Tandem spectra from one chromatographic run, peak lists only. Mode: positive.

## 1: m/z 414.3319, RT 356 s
105.073, Intensität 21 | 112.075, Intensität 27 | 129.924, Intensität 11 | 132.101, Intensität 12 | 133.070, Intensität 13 | 146.097, Intensität 13 | 147.048, Intensität 12 | 150.088, Intensität 16 | 162.053, Intensität 12 | 167.077, Intensität 13 | 180.096, Intensität 12 | 187.108, Intensität 12 | 278.986, Intensität 12 | 312.145, Intensität 13 | 323.820, Intensität 12 | 331.207, Intensität 15 | 412.266, Intensität 16 | 414.330, Intensität 100

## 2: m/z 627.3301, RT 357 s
150.090, Intensität 60 | 166.085, Intensität 31 | 168.101, Intensität 53 | 169.108, Intensität 17 | 180.103, Intensität 17 | 273.156, Intensität 39 | 275.139, Intensität 19 | 275.171, Intensität 49 | 291.167, Intensität 100 | 292.173, Intensität 18 | 293.183, Intensität 46 | 303.165, Intensität 20 | 304.173, Intensität 18 | 468.241, Intensität 26 | 473.038, Intensität 17 | 484.238, Intensität 21 | 502.241, Intensität 16 | 593.316, Intensität 21

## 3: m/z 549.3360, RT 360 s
126.086, Intensität 4 | 180.103, Intensität 4 | 228.150, Intensität 3 | 259.146, Intensität 5 | 285.162, Intensität 5 | 287.175, Intensität 4 | 299.171, Intensität 45 | 300.179, Intensität 100 | 301.183, Intensität 16 | 302.193, Intensität 4 | 354.347, Intensität 4 | 379.112, Intensität 4 | 422.237, Intensität 4 | 424.257, Intensität 11 | 425.259, Intensität 19 | 426.268, Intensität 6 | 469.121, Intensität 3 | 549.334, Intensität 29

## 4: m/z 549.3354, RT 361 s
225.135, Intensität 2 | 255.181, Intensität 2 | 271.141, Intensität 2 | 285.158, Intensität 5 | 299.172, Intensität 59 | 300.178, Intensität 100 | 301.183, Intensität 29 | 302.184, Intensität 5 | 339.687, Intensität 2 | 352.232, Intensität 2 | 404.257, Intensität 2 | 424.253, Intensität 20 | 425.262, Intensität 20 | 426.266, Intensität 11 | 427.261, Intensität 4 | 547.363, Intensität 3 | 549.337, Intensität 36

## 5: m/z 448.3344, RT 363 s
107.079, Intensität 17 | 109.064, Intensität 19 | 145.059, Intensität 16 | 147.112, Intensität 17 | 161.133, Intensität 36 | 168.097, Intensität 16 | 180.098, Intensität 44 | 181.045, Intensität 18 | 255.208, Intensität 45 | 273.218, Intensität 23 | 274.214, Intensität 17 | 284.110, Intensität 16 | 288.153, Intensität 25 | 414.296, Intensität 18 | 430.328, Intensität 100 | 431.319, Intensität 27 | 446.317, Intensität 16 | 448.329, Intensität 19

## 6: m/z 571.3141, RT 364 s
155.069, Intensität 22 | 161.132, Intensität 27 | 173.080, Intensität 26 | 175.144, Intensität 21 | 316.185, Intensität 24 | 321.154, Intensität 79 | 322.156, Intensität 69 | 323.164, Intensität 51 | 402.237, Intensität 27 | 421.270, Intensität 22 | 428.215, Intensität 23 | 446.233, Intensität 50 | 447.239, Intensität 31 | 448.244, Intensität 48 | 452.259, Intensität 23 | 470.248, Intensität 31 | 501.216, Intensität 24 | 571.312, Intensität 100

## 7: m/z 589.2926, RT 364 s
297.119, Intensität 46 | 298.120, Intensität 12 | 299.133, Intensität 15 | 300.136, Intensität 3 | 301.150, Intensität 2 | 344.164, Intensität 3 | 346.184, Intensität 4 | 404.194, Intensität 3 | 405.189, Intensität 3 | 406.204, Intensität 3 | 462.195, Intensität 3 | 463.201, Intensität 3 | 464.211, Intensität 100 | 465.214, Intensität 34 | 466.224, Intensität 40 | 467.230, Intensität 10 | 468.240, Intensität 3 | 589.292, Intensität 22

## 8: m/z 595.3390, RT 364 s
130.064, Intensität 21 | 299.131, Intensität 45 | 300.134, Intensität 46 | 301.146, Intensität 36 | 302.156, Intensität 40 | 303.163, Intensität 19 | 344.170, Intensität 47 | 345.178, Intensität 58 | 466.226, Intensität 38 | 467.230, Intensität 100 | 468.239, Intensität 83 | 469.240, Intensität 25 | 470.259, Intensität 79 | 471.259, Intensität 33 | 472.247, Intensität 20 | 592.304, Intensität 22 | 593.319, Intensität 63 | 595.340, Intensität 60

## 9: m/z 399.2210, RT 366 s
107.048, Intensität 38 | 108.079, Intensität 16 | 150.088, Intensität 25 | 166.083, Intensität 10 | 168.099, Intensität 100 | 169.101, Intensität 8 | 170.104, Intensität 5 | 174.094, Intensität 4 | 180.098, Intensität 9 | 214.119, Intensität 7 | 220.027, Intensität 5 | 233.164, Intensität 9 | 272.122, Intensität 10 | 274.140, Intensität 22 | 275.107, Intensität 4 | 275.169, Intensität 15 | 293.179, Intensität 9 | 294.183, Intensität 5

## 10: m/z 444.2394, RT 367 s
96.049, Intensität 11 | 109.062, Intensität 11 | 126.092, Intensität 10 | 145.101, Intensität 25 | 156.098, Intensität 30 | 191.110, Intensität 10 | 202.080, Intensität 13 | 204.924, Intensität 11 | 246.063, Intensität 11 | 266.936, Intensität 11 | 284.134, Intensität 15 | 301.151, Intensität 100 | 302.154, Intensität 15 | 356.221, Intensität 12 | 371.232, Intensität 12 | 384.255, Intensität 10 | 389.243, Intensität 14 | 428.316, Intensität 17

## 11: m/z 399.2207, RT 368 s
107.048, Intensität 28 | 108.082, Intensität 17 | 128.070, Intensität 5 | 142.081, Intensität 5 | 150.089, Intensität 19 | 166.083, Intensität 6 | 168.099, Intensität 100 | 169.101, Intensität 17 | 174.113, Intensität 5 | 180.100, Intensität 11 | 200.124, Intensität 5 | 258.064, Intensität 6 | 263.050, Intensität 5 | 264.130, Intensität 8 | 274.141, Intensität 15 | 275.173, Intensität 10 | 288.108, Intensität 6 | 293.181, Intensität 9

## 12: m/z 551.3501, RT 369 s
126.089, Intensität 2 | 134.095, Intensität 2 | 136.109, Intensität 2 | 150.087, Intensität 3 | 166.085, Intensität 4 | 180.099, Intensität 3 | 299.171, Intensität 14 | 300.178, Intensität 28 | 301.186, Intensität 71 | 302.189, Intensität 10 | 303.188, Intensität 2 | 424.252, Intensität 5 | 425.257, Intensität 6 | 426.268, Intensität 100 | 427.273, Intensität 34 | 428.274, Intensität 6 | 549.335, Intensität 6 | 551.351, Intensität 65

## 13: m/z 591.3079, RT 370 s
297.120, Intensität 16 | 298.116, Intensität 4 | 299.134, Intensität 44 | 300.137, Intensität 9 | 301.146, Intensität 5 | 345.182, Intensität 5 | 346.178, Intensität 8 | 348.198, Intensität 4 | 392.191, Intensität 6 | 406.206, Intensität 6 | 447.208, Intensität 5 | 464.211, Intensität 54 | 465.214, Intensität 31 | 466.226, Intensität 100 | 467.227, Intensität 38 | 468.237, Intensität 9 | 589.291, Intensität 11 | 591.308, Intensität 33

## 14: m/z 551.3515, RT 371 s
122.095, Intensität 4 | 126.089, Intensität 4 | 136.110, Intensität 3 | 166.083, Intensität 3 | 180.098, Intensität 6 | 299.171, Intensität 11 | 300.179, Intensität 29 | 301.186, Intensität 79 | 302.190, Intensität 20 | 303.188, Intensität 3 | 424.250, Intensität 2 | 425.260, Intensität 5 | 426.270, Intensität 100 | 427.272, Intensität 37 | 428.273, Intensität 5 | 549.337, Intensität 6 | 551.351, Intensität 61

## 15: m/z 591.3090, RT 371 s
180.098, Intensität 6 | 297.117, Intensität 24 | 299.133, Intensität 40 | 300.136, Intensität 18 | 333.176, Intensität 5 | 348.198, Intensität 14 | 392.185, Intensität 5 | 406.204, Intensität 12 | 421.232, Intensität 7 | 422.228, Intensität 7 | 447.202, Intensität 7 | 464.212, Intensität 75 | 465.216, Intensität 33 | 466.226, Intensität 100 | 467.226, Intensität 44 | 470.255, Intensität 9 | 589.294, Intensität 16 | 591.309, Intensität 30

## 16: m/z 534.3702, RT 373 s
120.078, Intensität 14 | 138.090, Intensität 12 | 163.073, Intensität 12 | 178.122, Intensität 11 | 185.132, Intensität 12 | 239.116, Intensität 11 | 281.225, Intensität 22 | 299.233, Intensität 36 | 317.245, Intensität 36 | 343.146, Intensität 11 | 427.312, Intensität 29 | 456.341, Intensität 28 | 457.340, Intensität 14 | 474.350, Intensität 100 | 475.352, Intensität 41 | 476.349, Intensität 19 | 516.351, Intensität 23 | 534.372, Intensität 64

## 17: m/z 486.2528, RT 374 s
140.105, Intensität 14 | 161.131, Intensität 22 | 180.100, Intensität 14 | 182.077, Intensität 14 | 255.206, Intensität 28 | 273.217, Intensität 68 | 301.150, Intensität 9 | 329.145, Intensität 9 | 345.140, Intensität 19 | 346.147, Intensität 28 | 361.172, Intensität 71 | 362.173, Intensität 18 | 383.288, Intensität 27 | 412.315, Intensität 38 | 426.232, Intensität 12 | 430.325, Intensität 95 | 472.334, Intensität 21 | 486.252, Intensität 100

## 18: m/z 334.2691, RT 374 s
91.053, Intensität 20 | 120.076, Intensität 12 | 124.015, Intensität 14 | 136.104, Intensität 13 | 161.890, Intensität 13 | 169.080, Intensität 13 | 210.108, Intensität 20 | 213.094, Intensität 13 | 237.099, Intensität 15 | 241.075, Intensität 13 | 242.208, Intensität 56 | 242.239, Intensität 13 | 243.212, Intensität 17 | 245.219, Intensität 13 | 276.096, Intensität 13 | 301.156, Intensität 26 | 308.191, Intensität 13 | 334.268, Intensität 100

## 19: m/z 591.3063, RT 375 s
126.089, Intensität 4 | 271.100, Intensität 4 | 297.118, Intensität 40 | 298.122, Intensität 14 | 299.133, Intensität 15 | 300.136, Intensität 3 | 345.173, Intensität 4 | 346.180, Intensität 4 | 404.201, Intensität 4 | 420.223, Intensität 4 | 421.227, Intensität 7 | 464.210, Intensität 100 | 464.273, Intensität 4 | 465.213, Intensität 34 | 466.224, Intensität 34 | 467.227, Intensität 6 | 589.292, Intensität 20 | 591.310, Intensität 8

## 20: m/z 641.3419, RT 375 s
150.089, Intensität 27 | 166.079, Intensität 29 | 168.100, Intensität 36 | 206.073, Intensität 20 | 209.103, Intensität 19 | 210.105, Intensität 25 | 231.143, Intensität 18 | 273.155, Intensität 25 | 275.171, Intensität 34 | 277.162, Intensität 15 | 291.165, Intensität 100 | 292.166, Intensität 27 | 293.176, Intensität 39 | 294.181, Intensität 25 | 303.162, Intensität 23 | 335.191, Intensität 33 | 355.262, Intensität 16 | 484.237, Intensität 28

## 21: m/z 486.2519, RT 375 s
161.132, Intensität 13 | 180.099, Intensität 22 | 182.079, Intensität 29 | 273.122, Intensität 13 | 273.216, Intensität 38 | 285.119, Intensität 14 | 301.151, Intensität 18 | 329.144, Intensität 15 | 345.139, Intensität 26 | 346.146, Intensität 40 | 361.169, Intensität 89 | 362.174, Intensität 17 | 383.287, Intensität 25 | 412.313, Intensität 22 | 426.231, Intensität 17 | 430.326, Intensität 74 | 472.333, Intensität 13 | 486.252, Intensität 100

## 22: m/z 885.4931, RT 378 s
155.070, Intensität 6 | 170.092, Intensität 6 | 180.097, Intensität 8 | 290.147, Intensität 7 | 343.158, Intensität 13 | 356.183, Intensität 6 | 385.177, Intensität 6 | 452.228, Intensität 8 | 455.374, Intensität 7 | 508.250, Intensität 6 | 591.311, Intensität 16 | 592.317, Intensität 7 | 595.127, Intensität 7 | 760.416, Intensität 13 | 761.425, Intensität 12 | 762.412, Intensität 6 | 883.488, Intensität 9 | 885.496, Intensität 100

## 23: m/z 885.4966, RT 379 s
155.068, Intensität 6 | 159.064, Intensität 6 | 180.096, Intensität 11 | 245.160, Intensität 6 | 343.156, Intensität 8 | 444.672, Intensität 5 | 468.244, Intensität 11 | 471.113, Intensität 5 | 524.267, Intensität 5 | 585.516, Intensität 5 | 591.310, Intensität 6 | 593.323, Intensität 10 | 759.399, Intensität 5 | 760.417, Intensität 14 | 761.414, Intensität 13 | 762.419, Intensität 5 | 883.474, Intensität 7 | 885.493, Intensität 100

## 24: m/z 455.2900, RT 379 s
82.926, Intensität 11 | 111.054, Intensität 17 | 157.060, Intensität 14 | 160.041, Intensität 11 | 161.091, Intensität 12 | 180.100, Intensität 15 | 225.025, Intensität 12 | 240.069, Intensität 12 | 281.089, Intensität 15 | 288.067, Intensität 12 | 306.086, Intensität 11 | 325.103, Intensität 11 | 336.192, Intensität 13 | 357.208, Intensität 11 | 392.299, Intensität 12 | 395.275, Intensität 13 | 453.181, Intensität 13 | 455.290, Intensität 100

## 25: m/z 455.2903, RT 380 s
123.116, Intensität 10 | 151.114, Intensität 11 | 152.066, Intensität 10 | 160.116, Intensität 15 | 210.161, Intensität 10 | 232.125, Intensität 10 | 285.099, Intensität 13 | 289.100, Intensität 11 | 302.093, Intensität 10 | 315.095, Intensität 10 | 325.156, Intensität 15 | 349.146, Intensität 10 | 395.269, Intensität 33 | 396.268, Intensität 13 | 406.297, Intensität 17 | 407.303, Intensität 13 | 453.183, Intensität 14 | 455.286, Intensität 100

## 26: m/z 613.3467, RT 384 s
126.090, Intensität 10 | 150.091, Intensität 21 | 164.100, Intensität 9 | 167.087, Intensität 10 | 168.099, Intensität 40 | 177.107, Intensität 9 | 180.099, Intensität 100 | 181.099, Intensität 22 | 275.171, Intensität 11 | 288.167, Intensität 11 | 293.180, Intensität 24 | 294.182, Intensität 18 | 300.133, Intensität 11 | 303.167, Intensität 11 | 361.172, Intensität 9 | 468.246, Intensität 15 | 486.252, Intensität 28 | 565.272, Intensität 9

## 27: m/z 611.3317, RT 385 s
108.081, Intensität 15 | 126.089, Intensität 17 | 150.088, Intensität 49 | 166.082, Intensität 46 | 168.099, Intensität 100 | 169.101, Intensität 17 | 180.099, Intensität 79 | 275.170, Intensität 54 | 276.172, Intensität 12 | 291.163, Intensität 18 | 293.180, Intensität 85 | 294.185, Intensität 14 | 303.164, Intensität 14 | 319.157, Intensität 18 | 361.168, Intensität 13 | 484.237, Intensität 14 | 486.245, Intensität 11 | 593.322, Intensität 15

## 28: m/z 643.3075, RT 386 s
133.082, Intensität 36 | 136.070, Intensität 24 | 137.060, Intensität 25 | 177.106, Intensität 23 | 180.098, Intensität 39 | 182.080, Intensität 28 | 210.107, Intensität 50 | 211.108, Intensität 22 | 275.171, Intensität 50 | 276.169, Intensität 30 | 303.162, Intensität 94 | 304.162, Intensität 23 | 306.110, Intensität 23 | 336.198, Intensität 25 | 375.126, Intensität 43 | 383.183, Intensität 24 | 466.231, Intensität 27 | 500.211, Intensität 100

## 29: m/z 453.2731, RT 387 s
110.070, Intensität 6 | 123.038, Intensität 7 | 163.076, Intensität 9 | 180.100, Intensität 6 | 196.055, Intensität 5 | 228.980, Intensität 5 | 247.127, Intensität 5 | 249.083, Intensität 5 | 284.086, Intensität 8 | 302.162, Intensität 6 | 303.164, Intensität 5 | 341.232, Intensität 5 | 345.164, Intensität 7 | 351.243, Intensität 5 | 393.251, Intensität 26 | 395.261, Intensität 7 | 451.250, Intensität 11 | 453.273, Intensität 100

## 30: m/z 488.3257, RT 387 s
135.076, Intensität 24 | 147.077, Intensität 30 | 161.130, Intensität 29 | 255.207, Intensität 52 | 271.196, Intensität 61 | 272.203, Intensität 25 | 273.216, Intensität 84 | 274.221, Intensität 41 | 346.146, Intensität 62 | 361.170, Intensität 55 | 381.273, Intensität 49 | 383.282, Intensität 27 | 410.296, Intensität 51 | 412.310, Intensität 60 | 428.311, Intensität 90 | 430.320, Intensität 36 | 431.326, Intensität 26 | 486.248, Intensität 100

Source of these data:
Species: Homo sapiens
Acquired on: maXis
Study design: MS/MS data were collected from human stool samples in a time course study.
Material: stool
Method: maXis instrument, MS/MS
Title: Human Stool Study from Human Stool
